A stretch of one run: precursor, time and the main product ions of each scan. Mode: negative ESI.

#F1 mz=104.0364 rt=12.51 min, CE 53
# Trace, up to 10%
100.538
# Minor, 10 to 30%
59.261 97.506
# Major, 30 to 70%
72.009 104.036
# Dominant, over 70%
74.025

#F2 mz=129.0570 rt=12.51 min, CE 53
# Major, 30 to 70%
61.227 72.662
# Dominant, over 70%
84.944

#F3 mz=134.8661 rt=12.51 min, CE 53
# Trace, up to 10%
96.110 59.014
# Minor, 10 to 30%
89.025
# Major, 30 to 70%
75.009
# Dominant, over 70%
134.867

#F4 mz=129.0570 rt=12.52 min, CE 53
# Major, 30 to 70%
118.120
# Dominant, over 70%
85.067 113.037 114.021

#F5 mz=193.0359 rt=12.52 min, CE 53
# Major, 30 to 70%
57.008
# Dominant, over 70%
100.950 159.743 105.078 90.542

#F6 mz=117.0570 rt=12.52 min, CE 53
# Major, 30 to 70%
117.057 73.030 58.919
# Dominant, over 70%
99.927

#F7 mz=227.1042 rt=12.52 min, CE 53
# Major, 30 to 70%
127.089 175.076 72.948
# Dominant, over 70%
227.104

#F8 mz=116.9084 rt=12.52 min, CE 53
# Major, 30 to 70%
71.050 73.030
# Dominant, over 70%
99.927

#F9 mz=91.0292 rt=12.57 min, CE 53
# Minor, 10 to 30%
83.879 71.796 58.723 60.073
# Major, 30 to 70%
63.423
# Dominant, over 70%
91.030

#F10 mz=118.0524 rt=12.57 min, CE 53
# Minor, 10 to 30%
118.052 97.914
# Major, 30 to 70%
72.009
# Dominant, over 70%
74.025

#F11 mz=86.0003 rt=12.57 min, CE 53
# Minor, 10 to 30%
52.902
# Dominant, over 70%
86.000

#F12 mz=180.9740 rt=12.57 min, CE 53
# Dominant, over 70%
147.333 69.260 95.490 169.135 97.029 124.958 56.203

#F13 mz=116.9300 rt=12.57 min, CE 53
# Major, 30 to 70%
116.930 73.030 58.924 59.014
# Dominant, over 70%
99.927

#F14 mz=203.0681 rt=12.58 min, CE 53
# Major, 30 to 70%
185.058 185.143 101.860 101.925 134.169 60.032
# Dominant, over 70%
74.025

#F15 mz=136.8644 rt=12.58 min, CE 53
# Minor, 10 to 30%
133.079
# Major, 30 to 70%
92.049
# Dominant, over 70%
93.036 136.864

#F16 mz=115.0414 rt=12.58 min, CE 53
# Dominant, over 70%
83.811 56.273 79.760 65.925 60.623 62.098 62.516

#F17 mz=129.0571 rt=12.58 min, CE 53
# Major, 30 to 70%
56.924 104.117 97.072 101.031 51.985
# Dominant, over 70%
85.066

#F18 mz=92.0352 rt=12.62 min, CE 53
# Trace, up to 10%
70.862
# Dominant, over 70%
92.035

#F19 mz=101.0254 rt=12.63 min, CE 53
# Major, 30 to 70%
57.034 73.030
# Dominant, over 70%
59.014

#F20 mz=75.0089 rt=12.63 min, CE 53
# Trace, up to 10%
67.170 70.765 56.833 51.663 51.178
# Dominant, over 70%
75.009

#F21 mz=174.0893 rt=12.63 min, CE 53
# Trace, up to 10%
90.119 94.909 157.156
# Dominant, over 70%
131.084 61.988

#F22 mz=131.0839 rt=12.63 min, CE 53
# Trace, up to 10%
91.974 85.066 110.133
# Dominant, over 70%
131.084

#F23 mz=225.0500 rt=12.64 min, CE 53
# Minor, 10 to 30%
91.972 212.076 150.019 56.076 50.033 56.977
# Major, 30 to 70%
72.009 181.060
# Dominant, over 70%
225.051

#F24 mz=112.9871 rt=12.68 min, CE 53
# Minor, 10 to 30%
65.697 101.731 63.131
# Major, 30 to 70%
85.030
# Dominant, over 70%
68.996

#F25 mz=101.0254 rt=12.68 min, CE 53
# Minor, 10 to 30%
80.009 72.892
# Major, 30 to 70%
101.025
# Dominant, over 70%
59.014 73.030

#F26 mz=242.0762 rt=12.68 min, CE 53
# Trace, up to 10%
144.973 99.091 88.892 54.956
# Minor, 10 to 30%
174.090
# Dominant, over 70%
131.084

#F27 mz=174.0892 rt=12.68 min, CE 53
# Trace, up to 10%
158.471 140.609
# Major, 30 to 70%
131.084
# Dominant, over 70%
132.088

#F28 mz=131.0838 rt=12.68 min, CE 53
# Major, 30 to 70%
71.014
# Dominant, over 70%
88.041

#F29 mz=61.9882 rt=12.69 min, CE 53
# Dominant, over 70%
61.988

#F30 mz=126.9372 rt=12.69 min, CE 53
# Major, 30 to 70%
64.557 62.339 111.779 56.964 50.337
# Dominant, over 70%
82.947

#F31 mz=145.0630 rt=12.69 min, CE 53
# Major, 30 to 70%
91.976 72.057 84.046
# Dominant, over 70%
127.053

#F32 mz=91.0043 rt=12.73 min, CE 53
# Dominant, over 70%
79.182 58.681 62.074 82.588 59.952 56.793

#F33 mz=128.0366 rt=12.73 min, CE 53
# Major, 30 to 70%
91.973 76.907 53.904
# Dominant, over 70%
128.037

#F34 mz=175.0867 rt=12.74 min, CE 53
# Trace, up to 10%
102.852 140.099 122.961 58.052
# Minor, 10 to 30%
131.084
# Dominant, over 70%
132.088

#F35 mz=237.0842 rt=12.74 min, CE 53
# Major, 30 to 70%
170.079 122.624 203.915 124.781 142.339 82.281
# Dominant, over 70%
61.988

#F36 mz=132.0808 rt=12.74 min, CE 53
# Minor, 10 to 30%
56.947
# Major, 30 to 70%
115.005 77.884
# Dominant, over 70%
88.041

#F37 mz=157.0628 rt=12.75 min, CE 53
# Major, 30 to 70%
91.025 152.136 86.082
# Dominant, over 70%
89.025 114.057

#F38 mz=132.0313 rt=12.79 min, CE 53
# Minor, 10 to 30%
59.269
# Major, 30 to 70%
82.306 132.031 68.834 81.856 61.671 56.807
# Dominant, over 70%
88.041

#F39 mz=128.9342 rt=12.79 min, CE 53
# Dominant, over 70%
88.444 57.493 59.689

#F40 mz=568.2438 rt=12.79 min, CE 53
# Minor, 10 to 30%
544.983 310.943 297.310 88.973
# Major, 30 to 70%
371.164
# Dominant, over 70%
131.084

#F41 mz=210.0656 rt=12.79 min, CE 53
# Dominant, over 70%
122.895 83.905 51.973 66.071 53.031

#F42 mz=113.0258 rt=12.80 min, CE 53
# Minor, 10 to 30%
57.034 113.026 88.997
# Major, 30 to 70%
85.030
# Dominant, over 70%
68.996

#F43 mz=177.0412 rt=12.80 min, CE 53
# Minor, 10 to 30%
52.922 67.095
# Major, 30 to 70%
127.856 90.078 69.097 110.130 113.994
# Dominant, over 70%
131.084

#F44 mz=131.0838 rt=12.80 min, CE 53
# Major, 30 to 70%
50.727
# Dominant, over 70%
91.974 115.005 88.165 69.761

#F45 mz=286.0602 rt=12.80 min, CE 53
# Minor, 10 to 30%
91.976 227.954 52.984
# Dominant, over 70%
79.958 124.009

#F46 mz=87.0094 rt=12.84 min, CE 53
# Minor, 10 to 30%
76.199 58.752
# Dominant, over 70%
87.009

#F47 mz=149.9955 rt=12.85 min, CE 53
# Major, 30 to 70%
95.496 79.198
# Dominant, over 70%
149.995 139.549

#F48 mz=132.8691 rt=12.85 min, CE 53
# Minor, 10 to 30%
91.975 105.728 68.625 95.391 103.009
# Dominant, over 70%
132.869

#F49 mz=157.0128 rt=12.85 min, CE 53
# Minor, 10 to 30%
91.974 103.508 108.838 128.446 94.440 149.915 100.824 57.202 61.488
# Dominant, over 70%
89.025

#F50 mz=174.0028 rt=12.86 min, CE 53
# Trace, up to 10%
91.975
# Minor, 10 to 30%
61.988
# Dominant, over 70%
131.084

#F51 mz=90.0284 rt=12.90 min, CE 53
# Trace, up to 10%
54.533 62.614 68.245
# Dominant, over 70%
90.028

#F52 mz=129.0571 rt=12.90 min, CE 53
# Major, 30 to 70%
121.162 81.181 61.784 89.338 60.873 50.734
# Dominant, over 70%
84.944

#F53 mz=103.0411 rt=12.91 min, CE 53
# Major, 30 to 70%
79.271 96.727 56.609 57.355
# Dominant, over 70%
74.025

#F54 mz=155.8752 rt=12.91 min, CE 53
# Minor, 10 to 30%
155.876 84.037 65.995
# Dominant, over 70%
57.976

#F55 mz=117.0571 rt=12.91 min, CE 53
# Major, 30 to 70%
73.030
# Dominant, over 70%
99.927

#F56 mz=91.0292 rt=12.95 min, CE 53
# Minor, 10 to 30%
76.377 77.138 53.179 69.356 53.737
# Dominant, over 70%
91.030

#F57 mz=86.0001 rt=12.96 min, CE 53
# Minor, 10 to 30%
81.826
# Dominant, over 70%
86.000

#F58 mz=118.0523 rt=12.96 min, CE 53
# Major, 30 to 70%
91.976 72.009 61.931
# Dominant, over 70%
74.025

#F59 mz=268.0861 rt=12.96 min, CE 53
# Major, 30 to 70%
204.996 129.987
# Dominant, over 70%
268.083 146.131 138.095

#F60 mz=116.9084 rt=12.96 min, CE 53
# Dominant, over 70%
99.927 91.975

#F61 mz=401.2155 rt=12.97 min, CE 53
# Minor, 10 to 30%
55.077 52.051
# Major, 30 to 70%
328.211 217.038 131.084 329.880
# Dominant, over 70%
401.217

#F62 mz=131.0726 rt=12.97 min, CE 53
# Major, 30 to 70%
68.500
# Dominant, over 70%
85.067 105.012 74.302 99.691 101.774

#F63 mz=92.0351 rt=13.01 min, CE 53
# Trace, up to 10%
67.576 60.346 70.224 58.167
# Dominant, over 70%
92.035

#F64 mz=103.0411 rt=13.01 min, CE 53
# Minor, 10 to 30%
97.074
# Major, 30 to 70%
57.034
# Dominant, over 70%
59.014 103.041 73.030

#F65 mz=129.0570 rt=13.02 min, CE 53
# Major, 30 to 70%
116.455 63.628 57.618
# Dominant, over 70%
85.066

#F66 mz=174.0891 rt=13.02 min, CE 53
# Trace, up to 10%
106.936 99.926 52.912 55.007
# Minor, 10 to 30%
91.976
# Dominant, over 70%
61.988 131.084

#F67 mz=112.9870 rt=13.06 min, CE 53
# Minor, 10 to 30%
85.030
# Dominant, over 70%
68.996

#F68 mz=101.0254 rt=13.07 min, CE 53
# Minor, 10 to 30%
64.075
# Major, 30 to 70%
101.026 59.014 81.001
# Dominant, over 70%
73.030

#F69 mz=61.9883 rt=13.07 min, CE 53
# Dominant, over 70%
61.988

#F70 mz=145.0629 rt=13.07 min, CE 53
# Major, 30 to 70%
89.003 62.093 79.939
# Dominant, over 70%
91.976 145.063

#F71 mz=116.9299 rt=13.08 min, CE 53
# Minor, 10 to 30%
56.392 61.710
# Major, 30 to 70%
71.050 103.750 58.734 68.702
# Dominant, over 70%
99.927 116.930

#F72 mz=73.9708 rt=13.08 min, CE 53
# Dominant, over 70%
54.955 56.964 65.504 51.214 53.959

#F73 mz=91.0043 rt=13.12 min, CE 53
# Dominant, over 70%
72.816 78.964 50.612

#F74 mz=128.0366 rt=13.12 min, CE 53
# Dominant, over 70%
99.559 57.820 62.269 52.435

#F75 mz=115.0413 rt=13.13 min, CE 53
# Dominant, over 70%
82.038 75.236 69.613 58.587 83.600 52.715 63.126 64.279 83.865 53.626

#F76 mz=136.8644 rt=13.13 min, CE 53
# Minor, 10 to 30%
131.832 91.976 56.088
# Major, 30 to 70%
136.864
# Dominant, over 70%
93.035

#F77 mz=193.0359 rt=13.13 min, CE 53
# Dominant, over 70%
97.141 64.589 128.369 168.743 61.886 71.457 84.912 78.018

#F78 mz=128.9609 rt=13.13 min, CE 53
# Dominant, over 70%
77.666 126.333 51.439 84.944 58.389 88.017 57.163

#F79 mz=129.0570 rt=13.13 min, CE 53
# Major, 30 to 70%
91.804 125.504 70.257 72.820 57.346 65.949 57.286 55.959
# Dominant, over 70%
85.067

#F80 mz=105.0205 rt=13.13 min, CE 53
# Major, 30 to 70%
50.743 61.563 58.390 53.815
# Dominant, over 70%
95.573 101.986 55.198 54.890 59.762 54.955

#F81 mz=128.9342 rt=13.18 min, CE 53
# Dominant, over 70%
78.652 124.455

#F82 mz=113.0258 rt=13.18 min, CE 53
# Minor, 10 to 30%
95.059 74.100
# Major, 30 to 70%
85.030
# Dominant, over 70%
68.996

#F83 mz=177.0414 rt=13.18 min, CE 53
# Major, 30 to 70%
75.739 91.974 95.625 165.298 142.382 89.173 63.085 51.657
# Dominant, over 70%
59.014

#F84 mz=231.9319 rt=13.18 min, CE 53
# Dominant, over 70%
215.202 99.927 76.907 154.109 55.930

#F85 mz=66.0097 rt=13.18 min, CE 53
# Trace, up to 10%
65.512
# Dominant, over 70%
66.010

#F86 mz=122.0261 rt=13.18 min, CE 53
# Major, 30 to 70%
104.368 53.500 91.405 80.556 95.546 63.071
# Dominant, over 70%
94.030 61.988 91.160

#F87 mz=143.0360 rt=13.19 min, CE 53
# Dominant, over 70%
119.866 93.829 83.891 64.186 78.934 85.610 87.547 55.595

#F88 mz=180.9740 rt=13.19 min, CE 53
# Dominant, over 70%
79.659 82.373 114.785 81.120 106.463 68.955

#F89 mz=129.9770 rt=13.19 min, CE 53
# Major, 30 to 70%
123.991 95.261 102.346 100.803 59.669 79.924
# Dominant, over 70%
61.988

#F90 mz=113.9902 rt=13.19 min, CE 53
# Dominant, over 70%
70.189 65.329

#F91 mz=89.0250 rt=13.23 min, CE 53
# Trace, up to 10%
71.014 87.009
# Dominant, over 70%
89.025

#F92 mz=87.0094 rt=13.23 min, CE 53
# Minor, 10 to 30%
61.898 60.503 64.229 59.552 76.862
# Dominant, over 70%
87.009

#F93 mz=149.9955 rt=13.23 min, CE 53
# Dominant, over 70%
84.354 57.948 120.333 77.142 103.639 106.006 89.421 84.782 82.837 82.160

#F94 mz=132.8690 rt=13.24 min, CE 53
# Trace, up to 10%
111.942 123.013 53.906
# Dominant, over 70%
132.869

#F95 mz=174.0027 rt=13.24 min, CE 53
# Trace, up to 10%
131.083 130.991 83.033
# Dominant, over 70%
61.988

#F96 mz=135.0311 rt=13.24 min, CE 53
# Minor, 10 to 30%
72.993
# Major, 30 to 70%
135.031
# Dominant, over 70%
75.009

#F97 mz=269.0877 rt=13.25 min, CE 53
# Major, 30 to 70%
263.735 215.175 91.973 156.187 58.942 173.812
# Dominant, over 70%
89.025

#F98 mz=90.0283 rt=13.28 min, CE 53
# Trace, up to 10%
68.704 54.031
# Dominant, over 70%
90.029

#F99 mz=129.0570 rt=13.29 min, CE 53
# Major, 30 to 70%
74.583 63.202 114.689 90.007 61.444 71.855 78.742 87.090 50.778
# Dominant, over 70%
84.944

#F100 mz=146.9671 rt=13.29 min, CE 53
# Trace, up to 10%
89.025 102.950 89.074
# Dominant, over 70%
61.988

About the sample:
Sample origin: Rattus norvegicus
Mass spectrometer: Thermo Q Exactive Orbitrap
Preparation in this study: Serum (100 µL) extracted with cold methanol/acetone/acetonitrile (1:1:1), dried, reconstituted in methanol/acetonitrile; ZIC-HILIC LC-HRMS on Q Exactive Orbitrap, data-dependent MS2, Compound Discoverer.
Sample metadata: treatment: vehicle (saline); health: control (group housed); time: 3 weeks treatment; material: serum; group: Control
Title: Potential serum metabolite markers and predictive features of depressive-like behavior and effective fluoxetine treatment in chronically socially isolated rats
